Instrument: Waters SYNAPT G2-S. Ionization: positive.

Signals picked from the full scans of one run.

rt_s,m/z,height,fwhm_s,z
844,309.278,1.2e4,133,-
844,629.552,1.1e4,14,-
844,355.283,1.0e4,95,-
844,712.607,1.0e4,79,1
844,649.477,1.0e4,67,1
844,628.550,8.2e3,67,-
844,670.558,8.2e3,69,-
844,631.527,6.5e3,61,-
844,749.586,5.9e3,58,-
844,298.347,5.5e3,241,-
844,680.481,4.5e3,67,-
844,517.459,4.4e3,64,-
844,680.617,4.3e3,32,-
844,812.603,4.1e3,43,-
844,340.761,4.0e3,38,-
844,591.436,3.2e3,84,-
847,726.622,1.1e4,61,1
847,631.554,1.1e4,17,-
847,748.546,8.9e3,116,-
847,642.515,6.6e3,87,-
847,731.521,4.7e3,133,-
847,519.439,4.3e3,44,-
847,296.294,4.2e3,102,-
847,647.503,4.2e3,29,-
847,780.632,3.9e3,35,-
847,735.518,3.7e3,35,-
850,563.466,8.6e3,145,-
850,691.494,8.3e3,81,1
850,536.612,6.5e3,52,-
850,654.571,6.3e3,67,-
850,548.612,6.0e3,46,-
850,621.444,4.8e3,242,-
850,757.593,4.6e3,44,-
850,682.631,4.4e3,44,-
850,869.673,3.9e3,55,-
850,678.473,3.6e3,64,-
850,214.253,3.4e3,23,-
853,441.321,7.6e3,183,-
853,675.510,7.5e3,78,1
853,561.450,7.1e3,113,-
853,427.304,5.9e3,267,-
853,773.572,5.6e3,47,-
853,701.532,4.5e3,61,-
853,638.608,4.3e3,32,-
853,281.247,3.7e3,75,-
853,645.400,3.5e3,64,-
856,740.638,1.2e4,52,1
856,550.598,8.2e3,29,-
856,560.504,6.5e3,78,-
856,587.465,5.8e3,64,-
856,575.467,5.6e3,69,-
856,763.549,4.7e3,49,-
856,601.478,4.1e3,53,-
856,549.448,3.9e3,41,-
859,771.609,1.1e4,44,-
859,697.651,8.9e3,66,-
859,766.653,8.7e3,41,-
859,739.568,7.8e3,75,-
859,285.242,5.1e3,69,-
859,841.638,5.1e3,110,-
859,576.474,4.6e3,84,-
859,451.342,4.6e3,67,-
859,763.556,4.5e3,61,-
859,284.266,4.2e3,81,-
859,522.458,4.0e3,35,-
859,610.183,3.8e3,38,-
862,589.480,1.3e4,133,1
862,727.481,1.3e4,52,1
862,615.496,1.1e4,101,1
862,493.388,1.1e4,55,-
862,743.456,1.0e4,55,1
862,792.669,9.8e3,38,-
862,689.529,9.3e3,87,1
862,787.587,8.6e3,50,1
862,635.498,8.6e3,55,-
862,559.514,6.6e3,66,-
862,579.360,6.4e3,194,-
862,665.528,6.0e3,72,-
862,708.491,6.0e3,276,-
862,736.537,5.9e3,66,-
862,715.545,5.3e3,81,-
862,647.520,4.8e3,12,-
865,537.533,1.2e4,66,-
865,577.480,8.4e3,87,-
865,925.692,7.7e3,14,-
865,469.351,6.8e3,101,-
865,602.522,6.7e3,78,-
865,717.508,4.8e3,171,-
865,909.713,4.7e3,14,-
865,654.600,4.7e3,53,-
865,722.516,4.3e3,40,-
865,536.474,4.0e3,38,-
865,269.247,4.0e3,55,-
865,575.536,3.5e3,35,-
868,737.563,8.6e3,52,-
868,538.523,7.4e3,75,-
868,681.600,5.6e3,40,-
868,671.561,5.2e3,14,-
868,777.564,4.8e3,35,-
868,710.593,3.8e3,61,-
868,730.566,3.5e3,20,-
873,641.511,1.2e4,84,-
873,632.540,1.1e4,43,1
873,439.341,9.9e3,119,-
873,777.573,4.3e3,49,-
873,473.320,3.9e3,37,-
873,549.522,3.7e3,44,-
876,603.496,8.8e3,87,-
876,327.289,6.9e3,87,-
876,589.517,6.0e3,32,-
876,605.479,4.8e3,17,-
876,793.593,4.6e3,23,-
876,951.706,4.5e3,14,-
876,735.549,4.0e3,55,-
876,109.101,3.9e3,136,-
876,149.132,3.7e3,119,-
879,621.483,1.0e4,20,-
879,775.590,8.8e3,58,-
879,599.502,8.0e3,64,-
879,759.608,7.3e3,49,-
879,593.550,6.0e3,38,-
879,589.541,5.7e3,32,-
879,754.654,5.6e3,38,-
879,777.615,5.0e3,24,-
882,876.799,7.6e3,26,-
882,646.602,5.7e3,32,-
882,481.391,4.9e3,61,-
885,633.495,8.6e3,21,-
885,409.331,8.3e3,38,-
885,668.652,6.7e3,29,-
885,708.612,6.1e3,29,-
885,729.550,5.9e3,15,-
885,713.566,5.6e3,26,-
885,175.148,4.0e3,52,-
885,569.433,3.9e3,44,-
885,805.600,3.8e3,29,-
888,789.605,1.3e4,38,1
888,773.623,1.2e4,38,-
888,273.257,7.8e3,87,-
888,927.707,7.2e3,24,1
888,902.815,7.2e3,26,1
888,648.627,6.3e3,20,-
888,589.532,6.1e3,20,-
888,495.404,5.7e3,41,-
888,688.617,5.5e3,12,-
888,799.639,5.3e3,32,-
888,629.549,4.3e3,29,-
888,393.209,3.7e3,38,-
888,563.536,3.6e3,29,-
891,815.615,5.7e3,55,-
891,675.552,5.1e3,29,-
891,603.569,3.9e3,32,-
891,551.539,3.9e3,46,-
891,573.519,3.7e3,43,-
894,663.531,7.9e3,20,-
894,911.727,5.5e3,12,-
894,411.396,5.3e3,113,-
894,631.392,5.1e3,463,-
894,577.553,5.0e3,52,-
894,397.330,4.5e3,32,-
894,701.566,3.9e3,26,-
894,599.534,3.6e3,15,-
894,475.323,3.4e3,32,-
897,909.699,7.5e3,43,-
897,596.596,6.4e3,66,-
897,853.724,5.4e3,23,-
897,511.399,5.2e3,46,-
897,633.580,4.6e3,29,-
897,601.551,3.9e3,23,-
902,935.707,4.3e3,37,-
905,479.481,1.2e4,40,-
905,505.497,9.7e3,35,-
905,813.652,4.3e3,41,-
905,154.134,3.8e3,38,-
905,879.741,3.8e3,14,-
905,549.452,3.8e3,20,-
905,603.497,3.7e3,26,-
905,832.644,3.7e3,17,-
905,552.332,3.7e3,17,-
908,715.583,1.3e4,34,1
908,731.561,1.1e4,29,1
908,437.362,6.0e3,21,-
908,621.581,5.3e3,21,-
908,827.669,4.9e3,37,-
908,855.650,4.9e3,32,-
908,839.670,4.9e3,29,-
908,591.568,4.5e3,38,-
908,829.634,4.4e3,29,-
908,579.569,4.0e3,35,-
908,631.893,3.8e3,26,-
908,121.101,3.3e3,35,-
911,741.599,1.3e4,26,1
911,757.574,1.2e4,26,1
911,736.644,1.2e4,26,1
911,710.628,1.2e4,29,1
911,835.597,5.6e3,21,-
911,814.675,5.6e3,29,-
911,853.688,4.4e3,21,-
911,819.641,4.3e3,23,-
911,623.385,3.9e3,402,-
